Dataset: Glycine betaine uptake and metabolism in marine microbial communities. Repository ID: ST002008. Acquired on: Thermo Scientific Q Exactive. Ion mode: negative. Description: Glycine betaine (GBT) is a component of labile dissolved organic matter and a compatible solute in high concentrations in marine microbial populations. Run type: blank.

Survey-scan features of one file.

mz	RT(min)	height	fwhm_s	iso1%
111.019	1.70	1.1e5	6	-
228.027	1.72	2.0e5	16	-
162.078	1.72	1.8e5	7	-
60.870	1.73	6.8e5	7	-
61.027	1.73	2.8e5	24	-
144.964	1.73	2.3e5	7	-
225.062	1.73	2.2e5	4	-
311.169	1.73	1.5e5	75	-
96.969	1.73	1.3e5	8	-
237.118	1.73	1.2e5	8	-
136.891	1.73	1.1e5	9	-
243.070	1.75	2.8e5	6	-
60.956	1.75	2.4e5	9	-
61.005	1.75	2.2e5	15	-
336.328	1.75	1.2e5	10	-
82.029	1.76	5.3e5	4	-
209.067	1.76	4.8e5	6	-
134.035	1.76	4.1e5	10	-
66.009	1.76	3.2e5	9	-
96.008	1.76	1.8e5	22	-
141.001	1.76	1.3e5	15	-
285.117	1.78	2.0e5	5	-
227.202	1.78	1.4e5	12	-
241.145	1.83	1.8e5	11	-
239.129	1.83	1.3e5	8	-
60.957	1.86	3.3e5	31	-
137.940	1.86	1.7e5	25	-
229.145	1.86	1.4e5	14	-
136.051	1.87	7.6e5	6	-
162.982	1.87	7.5e5	6	-
163.062	1.87	7.3e5	7	-
148.051	1.87	7.1e5	8	-
81.045	1.87	6.8e5	5	-
130.040	1.87	6.8e5	7	-
186.078	1.87	6.6e5	6	-
68.013	1.87	6.5e5	5	-
159.067	1.87	6.2e5	18	-
105.045	1.87	6.2e5	7	-
133.051	1.87	5.9e5	7	-
131.035	1.87	5.5e5	9	-
147.067	1.87	5.5e5	7	-
134.035	1.87	5.2e5	7	-
150.067	1.87	4.9e5	8	-
111.055	1.87	4.7e5	6	-
175.062	1.87	4.4e5	9	-
177.078	1.87	4.4e5	8	-
107.024	1.87	3.9e5	9	-
118.992	1.87	3.7e5	7	-
124.051	1.87	3.4e5	15	-
135.067	1.87	3.4e5	14	-
123.067	1.87	2.2e5	11	-
228.021	1.87	2.1e5	23	-
97.040	1.87	1.7e5	14	-
108.019	1.87	1.7e5	15	-
191.094	1.87	1.6e5	11	-
215.165	1.89	1.5e5	11	-
146.024	1.89	1.2e5	12	-
207.106	1.91	1.7e5	5	-
115.039	1.91	9.1e4	9	-
61.017	1.92	7.5e5	9	-
116.933	1.92	3.6e5	28	-
299.202	1.94	1.8e5	6	-
185.154	1.96	6.1e5	6	-
117.018	1.96	1.2e5	13	-
187.133	1.97	3.1e5	6	-
239.140	1.97	1.4e5	14	-
117.928	1.99	4.1e5	33	-
253.145	1.99	2.6e5	7	-
201.149	1.99	1.5e5	7	-
157.051	2.00	7.2e5	10	-
136.051	2.00	6.7e5	4	-
171.067	2.00	6.5e5	17	-
133.051	2.00	6.2e5	17	-
118.040	2.00	5.7e5	7	-
123.055	2.00	5.5e5	4	-
110.035	2.00	4.6e5	5	-
122.035	2.00	4.4e5	5	-
146.072	2.00	3.8e5	4	-
95.024	2.00	3.6e5	7	-
96.056	2.00	3.4e5	14	-
173.083	2.00	2.6e5	23	-
225.089	2.00	2.3e5	25	-
187.062	2.00	2.0e5	13	-
135.067	2.00	2.0e5	13	-
149.046	2.00	2.0e5	13	-
141.001	2.00	1.5e5	12	-
209.095	2.02	4.4e5	6	-
209.154	2.02	1.6e5	5	-
61.005	2.05	2.3e5	27	-
213.149	2.05	1.5e5	8	-
228.932	2.05	1.3e5	10	-
191.107	2.07	2.6e5	8	-
136.891	2.07	1.1e5	8	-
61.027	2.08	3.0e5	15	-
123.901	2.08	1.2e5	6	-
120.056	2.10	6.2e5	6	-
235.985	2.10	5.4e5	8	-
121.051	2.10	4.4e5	7	-
144.056	2.10	2.8e5	11	-
175.062	2.10	2.2e5	11	-
207.139	2.10	2.1e5	7	-
61.036	2.10	2.0e5	17	-
188.939	2.10	1.6e5	9	-
449.171	2.10	1.5e5	4	-
63.999	2.11	2.1e5	8	-
177.092	2.11	1.7e5	6	-
165.040	2.11	1.6e5	6	-
152.017	2.11	1.5e5	8	-
96.008	2.11	1.3e5	27	-
159.102	2.15	6.1e5	7	-
65.997	2.15	2.4e5	12	-
228.017	2.15	2.2e5	17	-
405.144	2.15	1.8e5	9	-
124.022	2.15	1.2e5	4	-
61.017	2.16	3.4e5	7	-
227.108	2.16	1.2e5	7	-
102.055	2.16	9.3e4	8	-
227.129	2.16	9.1e4	7	-
112.985	2.18	3.5e5	9	-
185.027	2.18	1.9e5	10	-
336.328	2.18	1.5e5	9	-
199.133	2.18	1.3e5	8	-
188.096	2.20	3.8e5	9	-
112.998	2.20	1.9e5	13	-
87.008	2.20	9.4e4	7	-
205.123	2.21	4.1e5	10	-
312.128	2.21	2.0e5	9	-
223.134	2.23	3.5e5	10	-
137.940	2.23	1.3e5	9	-
61.017	2.24	6.5e5	22	-
183.012	2.24	1.5e5	5	-
215.165	2.26	2.6e5	9	-
361.118	2.26	1.7e5	6	-
157.012	2.26	1.1e5	9	-
214.081	2.27	2.5e5	45	-
172.023	2.27	1.5e5	9	-
196.098	2.29	7.2e5	5	-
60.957	2.29	3.0e5	46	-
151.039	2.29	1.3e5	5	-
185.118	2.30	3.7e5	8	-
145.086	2.32	6.1e5	6	-
201.022	2.32	5.9e5	7	-
112.936	2.32	5.6e5	11	-
171.031	2.32	3.2e5	10	-
180.033	2.33	2.1e5	5	-
346.039	2.35	3.0e5	6	-
137.024	2.35	1.8e5	6	-
308.088	2.35	1.2e5	8	-
175.097	2.36	4.0e5	8	-
268.096	2.36	3.1e5	8	-
61.037	2.36	1.6e5	14	-
179.035	2.36	9.7e4	4	-
201.149	2.38	2.7e5	7	-
317.091	2.38	1.7e5	6	-
166.978	2.38	1.3e5	6	-
171.012	2.39	3.9e5	5	-
129.055	2.39	2.5e5	10	-
330.096	2.39	2.0e5	6	-
87.019	2.39	1.0e5	8	-
99.019	2.41	3.6e5	6	-
110.035	2.41	3.1e5	8	-
122.035	2.41	1.9e5	7	-
336.328	2.41	1.1e5	18	-
245.140	2.44	5.5e5	6	-
242.176	2.44	4.3e5	6	-
191.031	2.44	2.6e5	8	-
96.959	2.44	1.6e5	11	-
139.006	2.44	1.0e5	7	-
325.186	2.45	2.6e5	12	-
228.013	2.45	2.0e5	15	-
171.102	2.47	5.5e5	9	-
197.969	2.47	2.6e5	7	-
383.096	2.47	1.8e5	6	-
117.018	2.47	1.5e5	6	-
148.070	2.47	1.3e5	13	-
118.926	2.47	9.9e4	9	-
61.027	2.48	3.3e5	28	-
149.060	2.48	3.1e5	6	-
60.979	2.48	2.9e5	20	-
193.050	2.48	2.5e5	17	-
281.161	2.50	2.3e5	6	-
61.004	2.50	2.3e5	27	-
60.957	2.51	2.6e5	9	-
63.999	2.51	1.6e5	12	-
123.901	2.51	1.3e5	9	-
114.935	2.53	7.7e5	119	-
199.097	2.53	7.1e5	5	-
136.050	2.53	2.2e5	8	-
169.008	2.56	3.7e5	6	-
183.102	2.56	2.7e5	10	-
151.039	2.56	1.5e5	15	-
187.134	2.57	4.4e5	6	-
154.087	2.57	2.0e5	19	-
273.065	2.59	1.7e5	5	-
237.134	2.59	1.7e5	7	-
112.998	2.59	1.5e5	17	-
121.051	2.62	6.5e5	14	-
120.056	2.62	6.3e5	4	-
81.045	2.62	6.2e5	5	-
148.051	2.62	5.8e5	6	-
130.040	2.62	5.5e5	4	-
163.062	2.62	5.1e5	6	-
171.067	2.62	4.3e5	16	-
150.066	2.62	4.2e5	9	-
134.035	2.62	4.2e5	8	-
131.035	2.62	4.0e5	8	-
111.055	2.62	3.1e5	5	-
107.024	2.62	3.0e5	12	-
144.056	2.62	1.7e5	11	-
92.049	2.62	1.4e5	21	-
141.001	2.62	1.1e5	6	-
135.044	2.63	2.6e5	5	-
162.959	2.63	1.6e5	5	-
60.870	2.65	7.6e5	21	-
61.027	2.65	3.2e5	16	-
119.994	2.65	3.1e5	5	-
531.257	2.65	2.2e5	4	-
149.000	2.65	1.8e5	5	-
630.391	2.66	2.6e5	4	-
61.115	2.66	1.9e5	8	-
65.997	2.66	1.4e5	10	-
105.045	2.68	4.9e5	7	-
74.990	2.68	4.6e5	6	-
473.312	2.68	4.5e5	4	-
118.040	2.68	3.5e5	16	-
173.082	2.68	2.9e5	9	-
93.000	2.68	2.7e5	5	-
143.071	2.69	7.5e5	6	-
157.086	2.69	6.1e5	8	-
167.087	2.69	5.5e5	4	-
169.086	2.69	4.6e5	4	-
185.082	2.69	3.6e5	4	-
92.021	2.69	3.3e5	4	-
185.118	2.69	2.9e5	4	-
312.171	2.71	2.6e5	5	-
201.113	2.71	2.0e5	4	-
187.097	2.71	1.9e5	20	-
161.082	2.71	1.3e5	6	-
208.061	2.71	8.4e4	7	-
261.138	2.72	5.6e5	4	-
121.075	2.72	4.0e5	4	-
243.160	2.72	3.2e5	4	-
60.975	2.72	1.6e5	15	-
228.007	2.74	2.0e5	21	-
213.012	2.75	7.3e5	10	-
288.157	2.75	3.7e5	6	-
74.993	2.75	2.3e5	38	-
170.027	2.77	1.1e5	5	-
60.967	2.78	7.6e5	13	-
145.051	2.78	4.9e5	6	-
60.947	2.78	4.4e5	51	-
140.009	2.78	1.3e5	11	-
97.040	2.78	1.3e5	17	-
120.056	2.80	3.6e5	4	-
165.019	2.81	3.1e5	37	-
162.959	2.81	3.1e5	35	-
60.978	2.81	2.0e5	6	-
61.004	2.83	3.3e5	13	-
60.957	2.83	2.2e5	6	-
117.055	2.83	1.3e5	13	-
157.012	2.83	1.1e5	7	-
246.930	2.83	1.0e5	14	-
96.969	2.83	9.8e4	12	-
61.036	2.86	2.9e5	71	-
117.018	2.86	1.4e5	15	-
72.992	2.86	1.4e5	9	-
227.202	2.86	9.9e4	8	-
92.049	2.90	1.6e5	63	-
90.970	2.90	1.5e5	25	-
115.039	2.90	1.2e5	17	-
146.024	2.90	9.4e4	17	-
82.029	2.92	6.5e5	4	-
136.051	2.92	6.0e5	5	-
120.056	2.92	5.5e5	4	-
130.040	2.92	5.5e5	6	-
68.013	2.92	5.1e5	5	-
131.035	2.92	5.0e5	5	-
157.051	2.92	4.9e5	3	-
148.051	2.92	4.9e5	4	-
105.045	2.92	4.8e5	6	-
138.066	2.92	4.3e5	3	-
150.066	2.92	4.2e5	5	-
95.024	2.92	4.1e5	5	-
110.035	2.92	4.0e5	3	-
99.019	2.92	4.0e5	5	-
124.051	2.92	3.3e5	6	-
147.067	2.92	3.2e5	5	-
122.035	2.92	3.1e5	5	-
173.082	2.92	1.8e5	5	-
339.905	2.95	4.7e5	16	-
129.055	2.95	1.6e5	41	-
123.901	2.95	1.6e5	49	-
80.011	2.95	1.5e5	21	-
214.081	2.96	2.0e5	17	-
99.925	2.96	1.6e5	41	-
180.957	2.96	1.6e5	11	-
102.055	2.96	1.0e5	10	-
166.957	2.96	1.0e5	13	-
188.939	2.98	2.1e5	35	-
228.003	2.98	1.8e5	22	-
385.175	3.04	7.7e4	8	-
133.991	3.05	4.2e5	30	-
283.637	3.07	9.7e4	7	-
120.056	3.09	6.7e5	8	-
82.029	3.09	5.6e5	4	-
163.062	3.09	4.9e5	9	-
123.055	3.09	4.8e5	6	-
121.051	3.09	4.7e5	16	-
68.013	3.09	4.4e5	7	-
157.051	3.09	4.4e5	13	-
133.051	3.09	4.3e5	12	-
134.035	3.09	3.8e5	7	-
111.055	3.09	3.7e5	20	-
110.035	3.09	3.0e5	8	-
138.066	3.09	2.7e5	8	-
114.019	3.09	2.3e5	13	-
107.024	3.09	1.9e5	11	-
134.072	3.09	1.9e5	11	-
97.040	3.09	1.8e5	5	-
149.046	3.09	1.7e5	8	-
184.062	3.09	1.1e5	5	-
61.017	3.10	3.6e5	7	-
80.916	3.10	1.4e5	15	-
117.018	3.10	1.4e5	12	-
294.904	3.10	1.1e5	7	-
227.202	3.10	9.2e4	8	-
131.035	3.12	5.2e5	13	-
159.067	3.12	3.9e5	10	-
162.067	3.12	3.0e5	11	-
175.062	3.12	2.6e5	9	-
61.998	3.12	1.9e5	6	-
121.040	3.12	1.2e5	7	-
121.029	3.13	3.9e5	30	-
61.037	3.13	1.5e5	9	-
334.896	3.13	9.4e4	8	-
171.067	3.15	7.5e5	10	-
130.040	3.15	5.5e5	7	-
186.078	3.15	5.2e5	9	-
136.051	3.15	5.1e5	9	-
147.067	3.15	4.9e5	11	-
118.040	3.15	4.6e5	8	-
198.078	3.15	2.4e5	12	-
135.067	3.15	2.1e5	8	-
100.039	3.15	1.8e5	11	-
185.082	3.15	1.8e5	17	-
165.077	3.15	1.5e5	7	-
167.057	3.15	1.1e5	10	-
128.034	3.15	1.1e5	8	-
228.001	3.16	1.9e5	12	-
122.967	3.18	1.8e5	46	-
95.979	3.19	1.4e5	54	-
118.040	3.21	3.4e5	6	-
61.003	3.26	4.1e5	10	-
111.019	3.26	1.4e5	11	-
129.091	3.26	1.3e5	23	-
154.087	3.27	1.1e5	9	-
214.077	3.30	1.0e5	13	-
60.870	3.32	7.4e5	11	-
325.185	3.33	1.3e5	14	-
141.001	3.33	1.1e5	10	-
146.965	3.35	1.1e5	12	-
293.176	3.38	3.2e5	76	-
129.091	3.40	1.6e5	16	-
60.974	3.41	1.7e5	15	-
61.009	3.41	1.5e5	10	-
357.063	3.41	1.1e5	12	-
60.957	3.43	2.5e5	13	-
112.998	3.43	1.2e5	13	-
137.940	3.43	1.2e5	15	-
61.006	3.45	2.5e5	8	-
138.019	3.45	2.3e5	55	-
61.027	3.48	2.9e5	15	-
68.013	3.49	7.6e5	6	-
123.055	3.49	6.1e5	6	-
136.051	3.49	6.0e5	6	-
150.066	3.49	5.9e5	6	-
111.055	3.49	5.8e5	6	-
121.051	3.49	5.6e5	6	-
163.062	3.49	5.6e5	5	-
133.051	3.49	5.5e5	5	-
171.067	3.49	5.3e5	7	-
105.045	3.49	5.1e5	8	-
134.035	3.49	5.1e5	5	-
110.035	3.49	4.9e5	4	-
148.051	3.49	4.8e5	9	-
186.078	3.49	4.6e5	4	-
81.045	3.49	4.5e5	8	-
95.024	3.49	3.9e5	5	-
138.066	3.49	3.8e5	6	-
118.040	3.49	3.2e5	8	-
159.067	3.49	3.2e5	7	-
99.019	3.49	3.1e5	6	-
147.067	3.49	3.0e5	8	-
130.040	3.49	3.0e5	18	-
114.019	3.49	2.8e5	6	-
97.040	3.49	2.5e5	7	-
96.056	3.49	2.4e5	6	-
74.024	3.49	1.4e5	6	-
60.980	3.51	3.6e5	17	-
227.999	3.52	2.1e5	16	-
